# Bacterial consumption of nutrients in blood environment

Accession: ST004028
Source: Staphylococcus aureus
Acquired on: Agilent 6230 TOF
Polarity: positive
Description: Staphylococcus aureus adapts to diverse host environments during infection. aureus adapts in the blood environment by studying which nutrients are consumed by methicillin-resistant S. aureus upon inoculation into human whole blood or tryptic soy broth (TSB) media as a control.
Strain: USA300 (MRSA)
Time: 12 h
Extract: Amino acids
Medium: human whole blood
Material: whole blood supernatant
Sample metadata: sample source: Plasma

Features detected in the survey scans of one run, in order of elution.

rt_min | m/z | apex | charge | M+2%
1.02 | 629.447 | 2.0e4 | - | -
1.02 | 695.353 | 1.8e4 | - | -
1.02 | 649.459 | 1.8e4 | - | -
1.02 | 647.462 | 1.6e4 | - | -
1.04 | 485.359 | 3.3e4 | - | -
1.04 | 549.428 | 3.2e4 | 1 | -
1.04 | 587.437 | 2.9e4 | - | -
1.04 | 607.452 | 2.7e4 | - | -
1.04 | 439.357 | 2.7e4 | - | -
1.04 | 657.524 | 2.6e4 | - | -
1.04 | 209.184 | 2.6e4 | - | -
1.04 | 513.379 | 2.5e4 | - | -
1.04 | 223.170 | 2.1e4 | - | -
1.04 | 258.212 | 2.0e4 | - | -
1.04 | 239.234 | 2.0e4 | - | -
1.04 | 554.439 | 1.8e4 | - | -
1.04 | 257.210 | 1.8e4 | - | -
1.04 | 499.368 | 1.6e4 | - | -
1.04 | 223.201 | 1.6e4 | - | -
1.04 | 272.240 | 1.4e4 | - | -
1.04 | 665.456 | 1.2e4 | - | -
1.06 | 644.451 | 3.6e4 | 1 | -
1.06 | 319.268 | 2.9e4 | - | -
1.06 | 994.739 | 2.7e4 | 1 | -
1.06 | 992.725 | 2.1e4 | - | -
1.06 | 738.429 | 1.8e4 | - | -
1.06 | 322.043 | 1.7e4 | - | -
1.06 | 337.328 | 1.7e4 | - | -
1.06 | 405.368 | 1.5e4 | - | -
1.06 | 622.490 | 1.2e4 | - | -
1.07 | 380.204 | 3.5e4 | - | -
1.07 | 819.521 | 3.4e4 | 1 | -
1.07 | 443.206 | 3.3e4 | - | -
1.07 | 528.417 | 2.8e4 | - | -
1.07 | 602.478 | 2.0e4 | - | -
1.07 | 600.476 | 1.9e4 | - | -
1.07 | 181.111 | 1.6e4 | - | -
1.09 | 324.293 | 3.2e4 | - | -
1.09 | 601.477 | 3.0e4 | - | -
1.09 | 369.153 | 2.5e4 | - | -
1.09 | 788.522 | 2.2e4 | - | -
1.09 | 333.298 | 2.0e4 | - | -
1.09 | 291.216 | 1.8e4 | - | -
1.09 | 385.346 | 1.6e4 | - | -
1.09 | 359.227 | 1.4e4 | - | -
1.11 | 250.182 | 3.0e4 | - | -
1.11 | 169.087 | 2.6e4 | - | -
1.11 | 305.173 | 1.9e4 | - | -
1.11 | 169.157 | 1.9e4 | - | -
1.11 | 726.464 | 1.7e4 | - | -
1.12 | 195.112 | 3.7e4 | - | -
1.12 | 728.482 | 2.9e4 | - | -
1.12 | 531.229 | 2.6e4 | - | -
1.12 | 526.272 | 2.0e4 | - | -
1.12 | 311.310 | 1.5e4 | - | -
1.14 | 350.320 | 3.2e4 | - | -
1.14 | 229.197 | 2.9e4 | - | -
1.14 | 244.195 | 2.9e4 | - | -
1.14 | 125.096 | 2.1e4 | - | -
1.14 | 155.108 | 1.8e4 | - | -
1.14 | 342.313 | 1.6e4 | - | -
1.16 | 488.359 | 2.8e4 | - | -
1.16 | 204.125 | 2.3e4 | - | -
1.16 | 457.236 | 2.2e4 | - | -
1.16 | 481.246 | 1.6e4 | - | -
1.16 | 141.128 | 1.6e4 | - | -
1.16 | 381.206 | 1.6e4 | - | -
1.17 | 517.349 | 3.2e4 | - | -
1.17 | 473.335 | 3.0e4 | - | -
1.17 | 480.223 | 2.7e4 | - | -
1.17 | 349.168 | 2.4e4 | - | -
1.17 | 526.433 | 2.1e4 | - | -
1.17 | 482.406 | 2.1e4 | - | -
1.17 | 380.338 | 1.9e4 | - | -
1.17 | 344.071 | 1.9e4 | - | -
1.17 | 362.248 | 1.5e4 | - | -
1.17 | 406.327 | 1.5e4 | - | -
1.17 | 624.339 | 1.4e4 | - | -
1.17 | 260.170 | 1.3e4 | - | -
1.19 | 347.162 | 3.5e4 | - | -
1.19 | 615.318 | 3.5e4 | 1 | -
1.19 | 452.194 | 3.3e4 | - | -
1.19 | 444.337 | 3.1e4 | - | -
1.19 | 340.131 | 2.8e4 | - | -
1.19 | 155.052 | 2.1e4 | - | -
1.19 | 521.286 | 1.7e4 | - | -
1.19 | 115.039 | 1.6e4 | - | -
1.21 | 458.380 | 1.7e4 | - | -
1.21 | 237.002 | 1.7e4 | - | -
1.21 | 673.310 | 1.5e4 | - | -
1.21 | 141.091 | 1.4e4 | - | -
1.21 | 360.982 | 1.3e4 | - | -
1.22 | 166.093 | 3.3e4 | - | -
1.22 | 478.306 | 2.9e4 | - | -
1.22 | 179.161 | 2.6e4 | - | -
1.22 | 151.122 | 1.4e4 | - | -
1.22 | 288.290 | 1.4e4 | - | -
1.22 | 104.104 | 1.4e4 | - | -
1.24 | 98.095 | 2.0e4 | - | -
1.24 | 157.126 | 1.8e4 | - | -
